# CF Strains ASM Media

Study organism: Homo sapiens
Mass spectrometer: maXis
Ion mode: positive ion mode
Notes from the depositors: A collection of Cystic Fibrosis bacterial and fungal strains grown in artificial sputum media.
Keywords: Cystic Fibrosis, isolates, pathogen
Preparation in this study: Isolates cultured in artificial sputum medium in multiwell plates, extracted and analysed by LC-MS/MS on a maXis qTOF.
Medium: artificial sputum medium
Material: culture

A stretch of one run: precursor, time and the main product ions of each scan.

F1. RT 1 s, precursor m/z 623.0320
168.003, 14%
291.935, 10%
309.946, 8%
329.955, 10%
331.950, 8%
351.960, 9%
354.939, 8%
393.967, 22%
413.974, 12%
415.967, 19%
416.030, 9%
455.987, 13%
457.981, 10%
475.999, 25%
477.990, 23%
540.005, 93%
558.015, 34%
623.031, 100%

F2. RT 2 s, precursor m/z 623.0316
125.991, 9%
204.973, 10%
248.983, 9%
268.984, 8%
289.943, 9%
291.940, 9%
353.957, 12%
354.934, 9%
393.972, 30%
413.977, 21%
415.974, 11%
455.988, 17%
475.996, 21%
477.988, 45%
540.006, 96%
541.007, 12%
558.019, 32%
623.031, 100%

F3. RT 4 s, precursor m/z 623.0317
168.003, 8%
269.935, 11%
274.932, 10%
310.020, 8%
331.952, 9%
351.957, 12%
373.964, 8%
391.976, 8%
393.974, 11%
413.978, 11%
415.972, 14%
455.988, 27%
475.992, 25%
477.990, 41%
540.005, 100%
541.008, 13%
558.015, 41%
623.032, 100%

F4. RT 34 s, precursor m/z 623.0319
269.937, 9%
287.948, 12%
290.007, 9%
331.950, 9%
351.965, 10%
353.956, 8%
393.974, 16%
395.969, 10%
413.980, 17%
415.967, 9%
455.984, 14%
457.982, 11%
475.997, 14%
477.991, 27%
540.007, 62%
541.012, 8%
558.017, 19%
623.032, 100%

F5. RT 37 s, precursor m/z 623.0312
99.994, 13%
125.989, 16%
289.946, 13%
331.952, 17%
352.941, 18%
393.971, 20%
395.973, 13%
413.978, 33%
415.970, 16%
455.988, 30%
457.980, 15%
475.995, 16%
477.989, 36%
540.006, 100%
541.014, 14%
558.014, 32%
559.011, 13%
623.034, 91%

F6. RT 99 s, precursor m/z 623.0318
125.993, 13%
310.991, 21%
331.951, 24%
351.961, 27%
353.960, 14%
391.980, 15%
393.974, 32%
413.973, 15%
415.975, 16%
455.985, 27%
475.995, 26%
477.990, 46%
493.738, 13%
540.005, 100%
541.011, 23%
558.020, 60%
559.017, 12%
623.032, 99%

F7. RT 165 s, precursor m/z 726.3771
138.054, 13%
140.958, 13%
181.101, 11%
189.084, 14%
198.123, 13%
204.093, 11%
223.156, 12%
323.171, 13%
325.188, 12%
359.176, 14%
385.114, 11%
399.179, 13%
455.224, 100%
456.230, 33%
538.274, 11%
577.333, 12%
695.325, 11%
726.380, 19%

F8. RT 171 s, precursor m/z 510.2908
138.131, 17%
147.108, 15%
155.083, 19%
183.149, 32%
189.091, 14%
195.108, 22%
203.101, 74%
204.105, 20%
210.094, 14%
219.147, 24%
226.082, 24%
227.105, 22%
245.077, 20%
254.121, 14%
300.155, 100%
301.153, 21%
358.382, 15%
492.097, 16%

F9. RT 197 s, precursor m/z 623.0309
227.096, 17%
247.932, 14%
289.942, 16%
290.925, 14%
331.957, 13%
373.967, 14%
391.978, 16%
393.971, 17%
407.277, 13%
413.975, 17%
415.969, 23%
455.986, 22%
475.996, 16%
477.988, 43%
540.003, 100%
558.011, 37%
621.110, 15%
623.026, 86%

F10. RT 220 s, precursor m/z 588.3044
189.074, 16%
199.107, 28%
207.106, 15%
217.135, 24%
227.101, 31%
229.116, 18%
231.171, 15%
234.072, 15%
245.132, 30%
247.132, 48%
252.100, 15%
260.200, 15%
292.678, 19%
337.067, 15%
344.184, 100%
367.226, 15%
440.979, 15%
570.305, 19%

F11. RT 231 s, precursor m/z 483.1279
103.055, 11%
160.101, 11%
173.141, 10%
187.072, 11%
225.067, 13%
233.130, 10%
253.059, 100%
253.124, 10%
254.057, 21%
255.089, 15%
268.822, 12%
271.069, 10%
292.104, 10%
293.063, 10%
294.067, 11%
318.931, 10%
389.006, 15%
449.296, 12%

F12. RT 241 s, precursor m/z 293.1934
56.068, 13%
110.057, 48%
139.041, 14%
156.139, 11%
180.850, 13%
183.134, 12%
193.123, 12%
194.083, 23%
207.126, 11%
211.125, 12%
212.094, 53%
230.106, 100%
239.104, 12%
248.109, 21%
248.150, 15%
252.116, 14%
257.118, 23%
258.075, 11%

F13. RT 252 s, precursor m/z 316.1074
120.044, 9%
130.998, 9%
145.051, 9%
149.007, 9%
156.070, 9%
180.155, 10%
216.063, 12%
221.041, 9%
235.107, 9%
253.231, 9%
255.231, 10%
262.089, 9%
272.081, 15%
273.086, 11%
300.071, 16%
301.085, 100%
302.086, 17%
316.107, 26%

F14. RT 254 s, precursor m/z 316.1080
109.063, 7%
109.104, 5%
115.034, 5%
116.047, 6%
117.993, 6%
131.001, 8%
132.080, 6%
142.053, 7%
163.113, 5%
188.069, 5%
225.056, 7%
273.090, 8%
283.080, 6%
300.069, 8%
301.084, 100%
302.089, 19%
303.089, 8%
316.106, 26%

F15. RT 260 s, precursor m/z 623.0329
287.945, 14%
292.923, 14%
311.947, 10%
331.954, 22%
333.949, 18%
353.971, 12%
393.967, 17%
394.978, 13%
411.983, 13%
413.981, 25%
414.976, 13%
455.987, 30%
457.974, 11%
477.995, 54%
540.007, 98%
541.014, 24%
558.016, 32%
623.032, 100%

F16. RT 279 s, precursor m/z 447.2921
81.069, 11%
91.056, 13%
165.030, 12%
170.101, 10%
181.128, 11%
184.080, 11%
218.110, 10%
224.956, 11%
235.089, 11%
237.065, 11%
254.096, 11%
258.158, 16%
291.194, 13%
304.181, 12%
305.118, 11%
319.070, 12%
339.216, 10%
447.294, 100%

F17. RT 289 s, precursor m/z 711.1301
95.089, 11%
207.056, 52%
225.066, 100%
226.069, 17%
237.031, 13%
250.003, 15%
255.045, 25%
263.017, 25%
269.045, 15%
273.052, 17%
281.019, 11%
299.036, 26%
351.163, 11%
461.090, 12%
487.070, 13%
488.073, 15%
505.082, 13%
506.143, 13%

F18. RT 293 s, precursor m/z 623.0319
138.861, 18%
186.963, 25%
247.044, 26%
248.982, 30%
287.960, 18%
292.933, 18%
342.927, 19%
393.972, 31%
401.161, 24%
455.991, 22%
457.990, 24%
475.998, 26%
476.994, 25%
477.993, 55%
540.006, 81%
541.017, 22%
558.015, 40%
623.029, 100%

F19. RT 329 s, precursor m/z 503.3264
153.931, 3%
159.070, 2%
162.054, 2%
171.187, 2%
173.084, 3%
242.152, 5%
244.170, 100%
245.174, 18%
246.170, 3%
260.165, 65%
261.168, 16%
262.171, 5%

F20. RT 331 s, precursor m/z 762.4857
110.977, 6%
120.079, 6%
172.076, 5%
172.987, 10%
184.068, 6%
235.064, 6%
244.170, 31%
245.174, 10%
259.831, 7%
260.163, 100%
260.208, 8%
261.167, 23%
300.838, 6%
371.126, 5%
382.221, 6%
449.936, 6%
671.010, 5%
721.962, 6%

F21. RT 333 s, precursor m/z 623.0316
246.923, 12%
261.166, 13%
289.939, 27%
309.947, 11%
312.208, 11%
357.130, 13%
367.230, 12%
393.971, 21%
437.846, 11%
455.985, 27%
475.998, 25%
477.984, 37%
540.005, 97%
541.021, 23%
558.021, 25%
572.890, 11%
621.418, 74%
623.032, 100%

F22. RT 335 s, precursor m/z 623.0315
123.999, 13%
125.992, 19%
270.977, 15%
307.962, 13%
311.940, 21%
331.956, 19%
351.960, 13%
393.973, 36%
413.970, 25%
415.980, 38%
455.983, 20%
475.992, 33%
477.990, 41%
540.005, 100%
558.014, 26%
621.418, 83%
621.493, 19%
623.030, 80%

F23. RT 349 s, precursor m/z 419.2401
128.067, 14%
149.021, 13%
154.994, 14%
164.928, 13%
195.151, 13%
202.106, 12%
225.129, 14%
227.084, 14%
228.970, 15%
289.004, 38%
291.007, 17%
307.013, 22%
318.998, 12%
321.003, 18%
322.989, 13%
339.176, 16%
387.079, 13%
419.242, 100%

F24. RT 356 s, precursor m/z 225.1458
73.060, 12%
80.949, 16%
91.052, 13%
92.054, 13%
101.059, 12%
102.036, 13%
121.037, 11%
128.049, 14%
129.043, 18%
140.046, 12%
152.050, 41%
154.040, 12%
158.063, 12%
168.065, 14%
170.058, 12%
179.061, 100%
180.064, 21%
206.083, 12%

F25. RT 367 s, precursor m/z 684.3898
105.048, 6%
120.081, 5%
199.095, 6%
251.851, 5%
268.170, 20%
270.185, 100%
271.187, 19%
272.203, 11%
297.123, 6%
322.123, 6%
326.728, 5%
367.131, 6%
437.192, 89%
437.521, 6%
438.196, 17%
439.201, 7%
454.171, 5%
480.773, 6%

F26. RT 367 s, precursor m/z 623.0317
274.929, 10%
289.938, 12%
291.942, 11%
376.179, 10%
391.976, 9%
393.968, 34%
413.974, 16%
437.192, 21%
438.196, 11%
448.209, 10%
455.981, 15%
457.989, 16%
475.992, 27%
477.987, 53%
540.005, 80%
540.996, 14%
558.018, 20%
623.032, 100%

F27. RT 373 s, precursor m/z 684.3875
102.093, 6%
141.875, 8%
211.196, 7%
270.185, 100%
271.184, 20%
272.201, 17%
273.212, 9%
292.161, 10%
306.192, 6%
374.834, 7%
412.231, 6%
420.265, 8%
437.193, 12%
507.034, 7%
572.044, 8%
607.125, 12%
611.138, 7%
622.016, 14%

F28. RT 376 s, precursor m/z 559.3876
116.002, 4%
125.093, 3%
162.049, 3%
213.009, 4%
227.084, 4%
228.972, 4%
245.004, 4%
270.185, 40%
270.241, 4%
271.187, 13%
272.200, 100%
273.202, 28%
284.200, 8%
286.202, 4%
288.197, 98%
289.198, 20%
290.206, 6%
350.062, 4%

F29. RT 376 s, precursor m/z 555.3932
115.040, 9%
142.943, 11%
151.901, 10%
159.074, 10%
214.197, 9%
233.239, 10%
265.764, 9%
270.185, 66%
271.188, 16%
272.200, 68%
273.201, 11%
279.153, 9%
284.203, 36%
288.196, 100%
289.201, 15%
326.153, 9%
344.158, 11%
350.083, 11%

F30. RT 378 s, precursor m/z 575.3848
99.977, 11%
131.084, 12%
162.054, 12%
164.986, 10%
179.867, 12%
221.077, 10%
227.123, 12%
254.121, 12%
272.195, 10%
288.196, 100%
289.200, 30%
305.052, 10%
320.228, 11%
337.026, 10%
393.153, 12%
430.890, 10%
500.271, 10%
526.719, 11%

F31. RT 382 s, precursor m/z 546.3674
89.999, 19%
123.115, 19%
135.080, 18%
199.058, 19%
228.035, 18%
230.929, 21%
248.280, 20%
259.188, 18%
266.883, 20%
272.201, 62%
273.204, 21%
288.193, 38%
289.192, 18%
308.300, 18%
323.216, 24%
473.197, 20%
487.306, 22%
546.374, 100%

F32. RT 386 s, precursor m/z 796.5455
119.097, 22%
166.974, 20%
184.072, 20%
211.124, 20%
271.321, 25%
325.324, 22%
337.223, 21%
360.213, 21%
525.023, 22%
536.357, 22%
556.602, 22%
586.088, 22%
630.683, 24%
693.911, 21%
695.320, 22%
742.065, 19%
794.646, 22%
796.550, 100%

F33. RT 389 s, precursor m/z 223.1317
59.039, 7%
119.049, 9%
121.011, 7%
128.051, 12%
152.050, 15%
153.048, 11%
165.092, 9%
170.059, 16%
171.055, 7%
171.112, 8%
179.060, 100%
179.103, 9%
180.060, 10%
181.074, 9%
182.989, 10%
197.066, 8%
209.009, 9%
217.060, 7%

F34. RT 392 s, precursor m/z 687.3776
149.094, 8%
229.015, 8%
301.180, 10%
316.313, 9%
317.142, 11%
324.149, 10%
335.157, 16%
353.163, 23%
387.243, 8%
407.182, 9%
409.191, 100%
409.322, 9%
410.196, 25%
412.776, 9%
455.112, 9%
547.509, 8%
549.481, 9%
595.325, 9%

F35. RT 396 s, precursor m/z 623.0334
125.990, 29%
282.281, 27%
283.287, 21%
290.001, 24%
314.210, 18%
322.270, 27%
331.949, 20%
393.966, 36%
411.986, 18%
413.974, 22%
415.980, 26%
455.992, 20%
475.990, 18%
477.986, 52%
540.004, 100%
541.002, 25%
558.014, 66%
623.031, 98%

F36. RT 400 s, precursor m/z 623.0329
204.110, 11%
268.923, 12%
291.947, 12%
329.960, 16%
351.960, 13%
353.958, 18%
367.051, 12%
377.275, 11%
384.237, 14%
393.971, 23%
413.979, 13%
415.975, 13%
455.980, 21%
475.992, 15%
477.987, 28%
540.008, 63%
558.015, 17%
623.032, 100%

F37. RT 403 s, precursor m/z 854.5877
164.008, 51%
221.026, 70%
222.996, 57%
231.149, 55%
256.965, 50%
323.119, 60%
349.251, 51%
366.986, 50%
371.168, 65%
406.307, 64%
454.019, 53%
493.151, 60%
497.212, 49%
516.305, 54%
638.404, 65%
808.013, 60%
852.636, 68%
854.587, 100%

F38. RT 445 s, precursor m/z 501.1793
121.063, 5%
137.093, 5%
147.057, 5%
165.092, 8%
184.104, 5%
211.087, 100%
212.094, 13%
220.129, 6%
247.208, 10%
259.053, 10%
263.103, 9%
264.109, 6%
291.101, 52%
291.147, 9%
291.194, 6%
292.106, 11%
341.317, 6%
394.137, 11%

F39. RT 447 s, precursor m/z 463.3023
107.050, 11%
129.106, 11%
149.126, 10%
179.098, 9%
188.063, 11%
199.095, 9%
202.110, 9%
229.087, 11%
232.133, 14%
276.982, 12%
309.118, 10%
324.203, 11%
337.167, 8%
341.049, 9%
347.215, 9%
371.214, 8%
390.418, 8%
463.305, 100%

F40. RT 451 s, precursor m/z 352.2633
81.103, 10%
85.907, 10%
93.076, 11%
93.868, 10%
96.049, 11%
113.081, 11%
159.068, 38%
165.087, 10%
172.075, 100%
173.089, 27%
184.074, 50%
186.093, 13%
198.093, 11%
263.952, 11%
264.271, 15%
306.286, 11%
340.246, 13%
352.263, 42%

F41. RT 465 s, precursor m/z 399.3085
81.069, 11%
81.086, 12%
114.096, 16%
119.008, 14%
134.089, 14%
167.069, 11%
184.075, 14%
204.983, 12%
210.089, 15%
239.114, 12%
261.057, 14%
261.227, 15%
264.266, 17%
268.073, 15%
275.166, 12%
296.302, 17%
340.333, 14%
399.305, 100%

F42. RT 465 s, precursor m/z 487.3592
109.096, 10%
136.052, 11%
175.074, 12%
191.142, 10%
193.079, 13%
193.121, 11%
194.122, 15%
205.977, 13%
206.091, 15%
213.099, 12%
263.133, 15%
264.117, 12%
290.936, 10%
296.099, 10%
313.177, 11%
346.237, 11%
395.256, 12%
487.360, 100%

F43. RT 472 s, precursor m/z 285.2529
81.067, 16%
91.056, 16%
128.045, 16%
138.096, 17%
146.061, 34%
147.067, 21%
162.071, 13%
163.134, 17%
175.062, 88%
184.849, 19%
186.054, 100%
187.063, 18%
188.071, 51%
189.077, 12%
198.095, 14%
199.134, 12%
202.082, 13%
202.101, 19%

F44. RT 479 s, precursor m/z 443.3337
97.063, 6%
103.095, 5%
121.099, 5%
148.966, 8%
149.131, 7%
163.134, 5%
171.063, 6%
201.156, 5%
211.086, 9%
234.121, 7%
236.093, 7%
239.071, 5%
283.260, 5%
340.328, 8%
385.290, 5%
441.171, 5%
441.297, 5%
443.335, 100%

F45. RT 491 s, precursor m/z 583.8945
81.067, 37%
99.078, 42%
117.092, 65%
157.108, 38%
175.135, 43%
186.124, 80%
197.111, 43%
215.146, 37%
233.178, 55%
244.166, 68%
331.218, 41%
379.204, 63%
389.246, 59%
390.250, 44%
447.294, 52%
503.313, 43%
575.262, 42%
583.893, 100%

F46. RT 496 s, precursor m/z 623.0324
211.084, 9%
226.118, 10%
291.947, 10%
293.212, 10%
331.950, 12%
393.238, 13%
393.971, 16%
394.040, 10%
413.978, 11%
455.988, 19%
475.996, 9%
477.991, 35%
540.006, 50%
541.005, 11%
558.016, 20%
560.295, 10%
576.622, 10%
623.031, 100%

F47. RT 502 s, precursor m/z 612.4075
99.078, 11%
117.090, 11%
157.102, 12%
175.129, 12%
186.126, 18%
215.145, 16%
223.162, 12%
273.181, 11%
289.098, 11%
294.268, 11%
339.194, 11%
353.263, 16%
389.252, 15%
447.295, 17%
503.324, 14%
609.332, 13%
610.406, 14%
612.400, 100%

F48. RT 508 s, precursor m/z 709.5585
184.071, 25%
185.074, 6%
186.077, 7%
195.096, 6%
282.902, 6%
316.225, 6%
353.266, 100%
354.270, 27%
355.268, 8%
356.277, 6%
360.896, 6%
362.688, 8%
375.285, 6%
379.283, 67%
380.284, 37%
410.143, 6%
537.273, 6%
706.472, 7%

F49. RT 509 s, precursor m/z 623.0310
168.976, 12%
184.069, 17%
247.929, 13%
277.161, 13%
289.942, 15%
298.196, 12%
331.951, 15%
338.246, 14%
343.218, 12%
353.259, 11%
393.967, 17%
415.984, 23%
476.000, 13%
477.984, 31%
521.045, 14%
540.009, 51%
558.015, 29%
623.032, 100%

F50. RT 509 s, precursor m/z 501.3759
109.063, 8%
121.099, 11%
149.055, 9%
159.024, 10%
163.985, 8%
169.047, 10%
179.068, 9%
192.075, 9%
195.071, 18%
211.089, 11%
215.141, 8%
221.040, 14%
223.058, 16%
244.085, 8%
288.838, 10%
338.085, 9%
481.344, 10%
501.376, 100%

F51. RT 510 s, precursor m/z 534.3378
129.053, 8%
149.140, 7%
173.084, 7%
219.180, 7%
222.106, 10%
223.110, 8%
227.069, 7%
230.156, 7%
249.117, 7%
250.116, 7%
268.076, 7%
283.284, 7%
335.189, 9%
422.211, 32%
423.215, 9%
474.322, 8%
480.271, 7%
534.339, 100%

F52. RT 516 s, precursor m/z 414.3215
54.910, 20%
83.051, 21%
100.038, 39%
101.042, 21%
102.054, 74%
106.078, 22%
118.047, 21%
125.059, 40%
135.041, 21%
153.053, 50%
155.009, 20%
172.059, 100%
183.102, 24%
184.073, 28%
190.069, 24%
264.270, 21%
284.183, 43%
414.326, 51%

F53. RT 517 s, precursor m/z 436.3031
77.062, 12%
90.053, 14%
106.847, 13%
107.083, 14%
109.061, 14%
128.987, 11%
143.090, 13%
212.064, 12%
225.100, 11%
233.063, 10%
250.138, 12%
289.003, 11%
304.098, 11%
309.061, 15%
324.177, 53%
325.179, 13%
394.273, 12%
436.304, 100%

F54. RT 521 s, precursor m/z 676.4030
133.932, 19%
163.073, 17%
260.166, 25%
264.314, 18%
279.157, 26%
306.167, 51%
307.171, 21%
323.187, 21%
362.243, 25%
422.243, 17%
495.259, 29%
581.230, 26%
593.411, 18%
616.383, 26%
616.451, 17%
617.379, 22%
637.304, 22%
676.399, 100%

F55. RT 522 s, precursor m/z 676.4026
169.895, 15%
215.158, 15%
226.067, 15%
248.174, 18%
255.085, 14%
261.137, 14%
288.153, 14%
306.173, 35%
306.218, 18%
319.045, 17%
324.182, 15%
471.232, 15%
518.501, 15%
551.332, 16%
607.383, 20%
616.380, 21%
617.374, 22%
676.400, 100%

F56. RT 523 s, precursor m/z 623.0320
166.138, 15%
195.065, 15%
232.133, 17%
264.266, 23%
266.929, 16%
272.994, 15%
309.954, 15%
393.969, 29%
407.233, 15%
413.972, 34%
415.154, 19%
457.991, 19%
475.998, 21%
477.985, 43%
521.027, 16%
540.007, 100%
620.262, 22%
623.027, 78%

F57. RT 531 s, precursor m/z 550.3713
205.134, 11%
217.120, 16%
229.186, 10%
235.140, 13%
237.145, 11%
239.092, 10%
258.146, 18%
276.160, 17%
310.149, 11%
336.181, 10%
355.069, 21%
363.154, 10%
364.176, 12%
378.227, 31%
392.243, 10%
434.289, 19%
548.355, 10%
550.373, 100%

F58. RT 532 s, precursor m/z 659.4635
88.048, 16%
111.119, 15%
117.090, 30%
157.119, 28%
166.128, 15%
175.134, 100%
231.161, 13%
233.172, 37%
313.188, 17%
331.218, 14%
389.249, 15%
447.298, 32%
505.340, 19%
551.316, 19%
563.374, 19%
565.426, 16%
621.402, 14%
657.406, 14%

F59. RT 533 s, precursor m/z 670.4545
87.046, 23%
115.089, 23%
118.116, 21%
157.101, 24%
157.120, 32%
158.105, 23%
186.124, 88%
273.181, 58%
288.154, 40%
331.222, 24%
339.282, 26%
362.203, 31%
364.172, 22%
388.248, 32%
447.288, 50%
592.636, 21%
608.436, 26%
670.447, 100%

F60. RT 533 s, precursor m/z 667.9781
117.091, 52%
175.133, 53%
176.139, 23%
186.121, 89%
215.143, 22%
233.175, 23%
244.164, 26%
291.225, 33%
292.218, 27%
361.212, 100%
362.213, 24%
379.221, 28%
389.250, 44%
390.253, 21%
435.287, 27%
447.289, 52%
607.422, 23%
666.451, 21%

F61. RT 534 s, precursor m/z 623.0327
186.966, 17%
239.094, 18%
269.933, 18%
280.155, 38%
287.947, 30%
288.932, 24%
308.144, 22%
351.963, 25%
393.969, 47%
395.958, 37%
413.976, 27%
415.969, 31%
455.992, 35%
475.993, 22%
477.994, 32%
478.996, 23%
540.007, 100%
623.031, 92%

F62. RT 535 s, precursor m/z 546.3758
132.100, 5%
151.081, 5%
152.100, 5%
195.065, 5%
225.077, 15%
226.081, 5%
235.127, 7%
276.160, 14%
322.123, 10%
378.234, 7%
416.234, 7%
434.253, 16%
435.255, 7%
436.179, 6%
437.215, 8%
489.653, 5%
544.360, 12%
546.375, 100%

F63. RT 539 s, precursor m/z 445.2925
85.065, 17%
105.075, 15%
121.105, 15%
133.101, 16%
135.122, 14%
155.108, 17%
161.134, 15%
188.961, 15%
196.160, 15%
277.106, 16%
329.241, 17%
333.165, 21%
333.246, 14%
346.205, 27%
389.229, 36%
430.989, 14%
443.333, 15%
445.291, 100%

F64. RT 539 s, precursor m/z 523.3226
78.083, 14%
124.163, 14%
142.010, 15%
150.092, 13%
163.114, 15%
186.239, 14%
192.137, 13%
206.113, 13%
220.092, 23%
236.130, 27%
251.151, 19%
264.124, 13%
276.860, 14%
279.133, 16%
391.257, 29%
411.201, 23%
521.416, 14%
523.321, 100%

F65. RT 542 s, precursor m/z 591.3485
218.140, 16%
235.136, 82%
245.116, 27%
251.143, 17%
263.129, 39%
281.137, 70%
282.137, 23%
295.104, 17%
309.332, 19%
310.311, 24%
322.163, 30%
327.336, 17%
337.196, 31%
381.286, 23%
419.204, 21%
531.324, 50%
532.327, 31%
591.350, 100%

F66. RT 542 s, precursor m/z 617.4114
210.079, 16%
230.111, 11%
255.089, 13%
279.163, 11%
280.161, 12%
293.168, 11%
357.263, 12%
365.195, 12%
417.281, 13%
446.251, 24%
477.322, 23%
507.280, 11%
554.400, 12%
557.398, 26%
558.383, 12%
614.410, 11%
615.576, 20%
617.412, 100%

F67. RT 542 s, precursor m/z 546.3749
107.914, 18%
161.141, 13%
167.077, 13%
207.065, 14%
216.142, 14%
251.129, 17%
276.157, 13%
320.112, 36%
321.120, 18%
332.229, 14%
416.237, 17%
432.233, 27%
434.249, 43%
435.256, 18%
517.055, 16%
543.379, 15%
544.360, 29%
546.375, 100%

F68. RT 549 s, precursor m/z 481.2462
131.080, 11%
133.091, 10%
155.093, 11%
159.080, 16%
160.081, 11%
185.058, 9%
194.119, 11%
244.067, 10%
275.084, 16%
281.073, 10%
288.203, 10%
293.096, 10%
313.157, 10%
425.186, 22%
459.120, 10%
461.267, 10%
478.371, 17%
481.248, 100%

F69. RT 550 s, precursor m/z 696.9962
115.073, 25%
117.092, 41%
157.105, 19%
175.135, 36%
186.123, 100%
231.159, 20%
233.175, 22%
244.165, 46%
352.176, 22%
389.254, 24%
447.296, 24%
505.337, 21%
523.465, 20%
551.499, 28%
552.506, 53%
553.516, 25%
621.441, 45%
693.480, 25%

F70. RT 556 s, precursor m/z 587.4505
97.064, 12%
178.094, 16%
181.000, 11%
184.102, 15%
210.110, 11%
218.134, 11%
221.139, 12%
240.086, 13%
258.136, 14%
284.127, 14%
288.193, 11%
291.167, 11%
303.163, 12%
312.324, 13%
409.869, 14%
483.326, 12%
584.549, 19%
587.447, 100%

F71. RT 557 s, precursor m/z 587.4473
121.103, 13%
157.122, 15%
169.059, 15%
188.028, 13%
238.101, 13%
266.088, 12%
284.109, 15%
295.285, 13%
305.156, 13%
306.161, 15%
306.237, 12%
308.167, 13%
401.236, 12%
404.266, 12%
461.192, 12%
478.237, 22%
543.456, 13%
587.445, 100%

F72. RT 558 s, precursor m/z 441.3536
119.088, 16%
123.078, 12%
125.020, 13%
133.101, 11%
167.032, 17%
178.067, 14%
184.076, 12%
189.106, 13%
237.126, 15%
328.195, 12%
329.215, 12%
331.148, 12%
354.374, 11%
384.328, 14%
390.131, 13%
399.232, 11%
439.261, 12%
441.354, 100%

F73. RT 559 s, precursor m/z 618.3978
125.995, 35%
182.090, 37%
211.093, 55%
230.135, 34%
255.079, 47%
294.133, 59%
309.135, 38%
329.951, 42%
335.216, 61%
365.186, 48%
415.972, 53%
421.255, 73%
423.294, 36%
446.250, 38%
476.003, 45%
477.990, 100%
525.880, 36%
540.001, 100%

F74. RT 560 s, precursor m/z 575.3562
91.056, 35%
112.119, 20%
120.970, 19%
203.174, 20%
209.117, 19%
212.058, 23%
230.111, 21%
251.092, 21%
252.094, 28%
461.298, 23%
462.299, 27%
463.230, 100%
464.226, 23%
514.343, 24%
572.396, 38%
573.396, 38%
573.432, 41%
575.354, 83%
